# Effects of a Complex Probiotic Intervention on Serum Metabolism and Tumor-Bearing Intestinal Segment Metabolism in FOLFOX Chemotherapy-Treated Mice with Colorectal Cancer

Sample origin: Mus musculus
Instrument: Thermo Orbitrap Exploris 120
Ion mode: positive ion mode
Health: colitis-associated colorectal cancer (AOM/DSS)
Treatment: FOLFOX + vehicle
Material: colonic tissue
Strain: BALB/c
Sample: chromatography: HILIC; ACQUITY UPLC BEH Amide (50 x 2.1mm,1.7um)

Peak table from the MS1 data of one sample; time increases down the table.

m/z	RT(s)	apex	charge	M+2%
384.195	55	1.1e5	-	-
432.420	55	8.5e4	-	-
170.092	56	2.2e5	-	-
110.071	56	1.8e5	-	-
531.310	56	1.8e5	-	-
326.111	56	1.3e5	-	-
299.135	56	9.0e4	-	-
286.080	56	2.0e5	-	-
204.077	56	1.6e5	-	-
187.050	56	1.1e5	-	-
498.319	56	1.1e5	-	-
136.043	56	9.1e4	-	-
271.140	56	8.1e4	-	-
186.221	57	1.1e6	1	-
341.073	57	2.3e5	-	-
248.124	57	2.1e5	-	-
270.105	57	1.4e5	-	-
678.471	57	1.3e5	-	-
379.029	57	1.2e5	-	-
178.061	57	1.0e5	-	-
137.046	58	9.7e5	1	-
334.155	58	1.2e5	-	-
234.982	58	8.5e4	-	-
188.201	58	4.3e5	-	-
325.844	58	8.0e4	-	-
439.143	59	1.2e6	1	-
326.088	59	8.0e5	1	-
119.081	59	5.8e5	-	-
183.061	59	5.1e5	-	-
388.269	59	2.2e5	1	-
238.118	59	1.6e5	-	-
335.934	59	1.2e5	-	-
309.870	59	1.2e5	-	-
178.972	59	8.3e4	-	-
283.103	60	6.7e5	1	-
158.165	60	6.2e5	-	-
74.060	60	4.6e5	-	-
88.050	60	4.3e5	-	-
321.059	60	4.3e5	-	-
150.112	60	4.2e5	-	-
305.085	60	2.9e5	-	-
168.954	60	1.1e5	-	-
351.908	60	9.4e4	-	-
141.913	60	8.5e4	-	-
151.061	60	1.3e6	1	-
123.941	60	6.2e5	-	-
107.967	60	6.0e5	-	-
139.915	60	5.7e5	-	-
199.001	60	5.3e5	-	-
184.003	60	4.7e5	-	-
168.025	60	4.3e5	1	16
272.160	60	3.5e5	1	-
104.992	60	3.4e5	-	-
167.048	60	3.3e5	-	-
142.035	60	2.8e5	-	-
224.892	60	2.2e5	-	-
208.918	60	2.2e5	-	-
463.282	60	1.9e5	-	-
247.119	60	1.4e5	-	-
137.107	60	1.2e5	-	-
293.896	60	9.8e4	-	-
240.866	60	9.7e4	-	-
310.116	60	8.5e4	-	-
192.944	60	8.3e4	-	-
181.028	61	1.2e6	-	-
140.002	61	1.0e6	-	-
232.129	61	4.3e5	-	-
113.046	61	3.3e5	-	-
270.085	61	2.5e5	-	-
254.111	61	2.4e5	-	-
85.076	61	2.0e5	-	-
319.227	61	1.6e5	-	-
139.988	61	1.3e5	-	-
184.928	61	1.2e5	-	-
188.176	61	1.2e5	-	-
301.216	61	9.4e4	-	-
676.455	61	9.1e4	-	-
209.052	61	8.4e4	-	-
225.029	61	7.9e4	-	-
199.999	62	4.2e5	-	-
89.107	62	1.5e5	-	-
453.343	62	1.4e5	-	-
158.972	62	1.2e5	-	-
124.024	63	3.6e5	1	-
112.050	63	2.4e5	-	-
200.996	63	2.3e5	-	-
508.192	63	1.6e5	-	-
492.219	63	1.1e5	-	-
343.109	63	9.2e4	-	-
262.140	63	1.3e6	1	-
244.129	63	4.1e5	-	-
393.225	63	3.3e5	1	-
245.113	63	2.7e5	-	-
300.095	63	2.7e5	-	-
284.121	63	2.2e5	-	-
192.077	63	1.7e5	-	-
300.253	63	1.1e5	-	-
327.135	63	9.2e4	-	-
115.086	63	9.1e4	-	-
154.134	63	8.7e4	-	-
280.092	63	8.0e4	-	-
184.064	64	3.2e5	-	-
375.130	64	1.9e5	-	-
233.050	64	9.6e4	-	-
239.102	64	9.2e4	-	-
203.045	65	3.7e5	-	-
305.153	65	2.9e5	-	-
409.199	65	2.7e5	1	-
267.072	65	2.5e5	-	-
350.211	65	2.5e5	1	-
481.174	65	1.6e5	-	-
375.214	65	1.6e5	-	-
186.944	65	1.5e5	-	-
391.188	65	1.4e5	-	-
249.028	65	1.3e5	-	-
204.097	65	1.2e5	-	-
465.199	65	1.1e5	-	-
170.970	65	1.1e5	-	-
182.032	65	8.4e4	-	-
202.917	65	8.2e4	-	-
235.107	65	1.3e6	-	-
407.240	65	1.2e6	1	-
423.214	65	1.0e6	1	-
244.079	65	9.5e5	-	-
260.053	65	7.9e5	1	-
317.211	65	7.6e5	1	-
218.081	65	7.4e5	1	-
361.992	65	5.5e5	-	-
416.300	65	4.9e5	1	-
96.922	65	4.5e5	-	-
162.066	65	3.7e5	-	-
112.896	65	3.6e5	-	-
346.018	65	3.4e5	-	-
398.290	65	3.2e5	-	-
80.948	65	3.0e5	-	-
100.039	65	2.8e5	-	-
89.071	65	2.7e5	-	-
377.966	65	2.6e5	-	-
163.050	65	2.4e5	-	-
369.093	65	2.4e5	-	-
193.145	65	1.7e5	-	-
176.070	65	1.6e5	-	-
98.919	65	1.3e5	-	-
250.032	65	1.2e5	-	-
341.099	65	1.2e5	-	-
355.248	65	1.2e5	-	-
82.945	65	1.1e5	-	-
158.060	65	1.0e5	-	-
114.892	65	1.0e5	-	-
126.066	65	9.9e4	-	-
282.982	65	9.6e4	-	-
72.044	65	9.1e4	-	-
266.010	65	8.4e4	-	-
193.061	65	7.9e4	-	-
335.221	66	1.1e6	1	-
222.097	66	1.0e6	1	-
650.439	66	2.9e5	1	-
267.155	66	1.8e5	-	-
385.068	66	1.4e5	-	-
316.042	66	9.1e4	-	-
204.086	67	1.1e6	1	-
79.230	67	3.2e5	-	-
156.984	67	3.2e5	-	-
79.008	67	2.8e5	-	-
79.452	67	2.4e5	-	-
738.087	67	2.1e5	-	-
331.205	67	2.0e5	-	-
742.085	67	1.7e5	-	-
290.002	67	1.5e5	-	-
736.089	67	1.3e5	-	-
291.999	67	1.1e5	-	-
239.123	67	1.1e5	-	-
343.115	67	9.7e4	-	-
299.200	67	8.9e4	-	-
323.109	67	8.0e4	-	-
616.346	67	7.9e4	-	-
731.999	67	8.0e5	-	-
741.098	67	7.9e5	-	-
739.101	67	7.2e5	-	-
186.076	67	4.0e5	-	-
720.019	67	4.0e5	-	-
716.024	67	4.0e5	-	-
730.002	67	3.8e5	-	-
737.104	67	3.5e5	-	-
714.027	67	2.0e5	-	-
267.058	67	1.7e5	-	-
313.078	67	1.4e5	-	-
91.966	67	9.5e4	-	-
315.075	67	8.1e4	-	-
236.112	68	6.1e5	1	-
79.674	68	3.7e5	-	-
262.103	68	3.1e5	-	-
315.106	68	1.5e5	-	-
728.005	68	1.1e5	-	-
113.034	69	1.1e6	-	-
245.076	69	1.0e6	1	-
78.786	69	4.2e5	-	-
438.379	69	1.6e5	-	-
675.093	69	1.5e5	1	38
674.094	69	1.3e5	-	-
